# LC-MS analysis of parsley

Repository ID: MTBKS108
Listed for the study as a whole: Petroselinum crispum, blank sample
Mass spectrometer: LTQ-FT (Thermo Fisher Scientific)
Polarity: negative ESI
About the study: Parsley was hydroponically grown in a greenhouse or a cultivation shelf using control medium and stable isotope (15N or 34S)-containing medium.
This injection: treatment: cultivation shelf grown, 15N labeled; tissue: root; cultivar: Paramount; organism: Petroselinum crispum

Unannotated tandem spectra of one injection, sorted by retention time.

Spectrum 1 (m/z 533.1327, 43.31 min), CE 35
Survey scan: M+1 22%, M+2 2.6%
489.294 / 100
209.073 / 54
167.043 / 46
220.955 / 44
327.224 / 26
309.141 / 22
471.096 / 22
365.245 / 14
179.080 / 13
411.159 / 9
515.373 / 9
487.224 / 9
323.165 / 8
161.016 / 7
433.196 / 7
371.341 / 6
353.119 / 6
262.782 / 5
429.419 / 4
383.364 / 4
473.276 / 3
337.241 / 3
413.007 / 2
446.941 / 2
297.216 / 2

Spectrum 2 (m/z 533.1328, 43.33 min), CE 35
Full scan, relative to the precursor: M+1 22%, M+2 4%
489.257 / 100
209.134 / 80
167.010 / 41
221.021 / 33
327.193 / 27
160.930 / 16
309.246 / 14
471.116 / 12
323.198 / 11
179.057 / 10
203.051 / 9
515.273 / 9
411.248 / 7
487.388 / 6
353.095 / 5
365.073 / 5
455.031 / 4
490.146 / 4
262.824 / 4
194.059 / 4
361.376 / 3
413.059 / 3
371.374 / 3
473.537 / 3
151.877 / 3
469.430 / 2
456.189 / 2
311.273 / 2

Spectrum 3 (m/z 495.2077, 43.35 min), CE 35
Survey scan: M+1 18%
339.175 / 100
173.042 / 61
207.123 / 8
451.388 / 4
477.178 / 3
363.380 / 2
201.160 / 2

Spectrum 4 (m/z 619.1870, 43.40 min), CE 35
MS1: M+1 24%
601.404 / 100
575.210 / 54
255.190 / 43
573.421 / 40
309.178 / 37
371.215 / 25
529.233 / 25
443.325 / 23
503.008 / 22
439.439 / 20
210.269 / 18
457.103 / 15
479.001 / 12
257.234 / 11
497.139 / 11
539.207 / 10
206.091 / 10
343.166 / 10
413.426 / 9
498.999 / 9
427.223 / 8
229.058 / 8
471.264 / 8
571.294 / 7
357.424 / 7
463.263 / 7
589.322 / 7
559.155 / 6
329.328 / 6
341.357 / 6
533.039 / 5
253.919 / 5
369.251 / 5
585.276 / 5
211.255 / 5
263.177 / 5

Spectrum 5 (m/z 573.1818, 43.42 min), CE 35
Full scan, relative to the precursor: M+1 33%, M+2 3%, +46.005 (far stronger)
265.165 / 100
191.079 / 13
234.958 / 9
409.254 / 7
221.115 / 5
247.170 / 5
250.016 / 5
206.086 / 4
427.296 / 3
541.294 / 2

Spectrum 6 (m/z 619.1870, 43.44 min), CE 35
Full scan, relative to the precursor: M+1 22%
601.322 / 100
489.393 / 67
443.540 / 61
439.434 / 46
303.240 / 43
600.558 / 41
595.501 / 35
541.237 / 35
477.152 / 31
575.132 / 28
462.535 / 27
433.037 / 26
573.159 / 24
373.290 / 20
432.396 / 19
495.330 / 19
559.551 / 18
413.232 / 17
577.444 / 17
543.758 / 17
273.072 / 16
503.467 / 16
599.604 / 15
276.970 / 14
576.443 / 13
255.094 / 13
538.250 / 12
425.455 / 12
539.149 / 12
581.444 / 12
509.032 / 11
470.332 / 10
463.355 / 10
476.367 / 10
369.159 / 9
531.501 / 9

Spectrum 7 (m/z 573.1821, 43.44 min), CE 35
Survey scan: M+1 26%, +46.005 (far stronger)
265.172 / 100
190.982 / 13
235.065 / 10
409.179 / 5
247.023 / 5
250.058 / 4
206.136 / 3
221.042 / 3
541.276 / 2
536.239 / 2

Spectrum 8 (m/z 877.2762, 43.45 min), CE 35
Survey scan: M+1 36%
669.299 / 100
509.364 / 11
715.304 / 10
859.382 / 6
847.544 / 5
833.429 / 4
832.632 / 3
857.419 / 3
521.492 / 3
845.398 / 2
661.036 / 2
805.095 / 2

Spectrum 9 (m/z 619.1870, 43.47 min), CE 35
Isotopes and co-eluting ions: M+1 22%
601.441 / 100
575.382 / 70
539.491 / 34
309.091 / 32
533.470 / 22
577.407 / 21
571.223 / 21
499.508 / 17
557.140 / 17
572.915 / 16
457.100 / 16
489.318 / 13
371.247 / 13
255.202 / 12
281.054 / 12
397.361 / 12
207.138 / 11
439.204 / 11
383.269 / 10
291.973 / 9
257.281 / 8
573.563 / 8
194.169 / 8
345.114 / 8
413.065 / 8
453.011 / 8
559.371 / 8
226.939 / 7
463.154 / 7
211.031 / 6
474.129 / 6
583.155 / 6
523.325 / 6
597.343 / 6
417.018 / 5
299.263 / 5

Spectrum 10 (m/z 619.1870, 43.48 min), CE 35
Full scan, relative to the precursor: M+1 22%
255.136 / 100
601.370 / 66
443.130 / 53
575.669 / 36
413.887 / 28
372.327 / 26
534.061 / 25
559.575 / 24
593.512 / 23
303.225 / 22
600.378 / 22
273.068 / 21
309.231 / 21
546.157 / 19
488.263 / 19
447.469 / 18
604.132 / 17
574.177 / 17
544.353 / 16
219.147 / 15
275.203 / 15
281.163 / 13
301.191 / 12
577.552 / 12
405.337 / 12
421.452 / 12
444.358 / 12
415.286 / 10
450.232 / 10
427.040 / 10
399.102 / 9
236.266 / 9
581.630 / 9
416.274 / 9
506.081 / 9
545.063 / 8

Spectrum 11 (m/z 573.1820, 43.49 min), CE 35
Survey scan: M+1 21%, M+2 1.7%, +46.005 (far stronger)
265.071 / 100
191.006 / 15
235.069 / 10
409.230 / 6
250.026 / 5
247.159 / 5
221.061 / 4
541.300 / 4
206.147 / 3
427.229 / 3
176.053 / 2

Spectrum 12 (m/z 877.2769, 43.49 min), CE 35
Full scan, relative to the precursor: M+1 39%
669.315 / 100
847.227 / 6
859.089 / 5
833.231 / 3
715.364 / 3
727.386 / 2
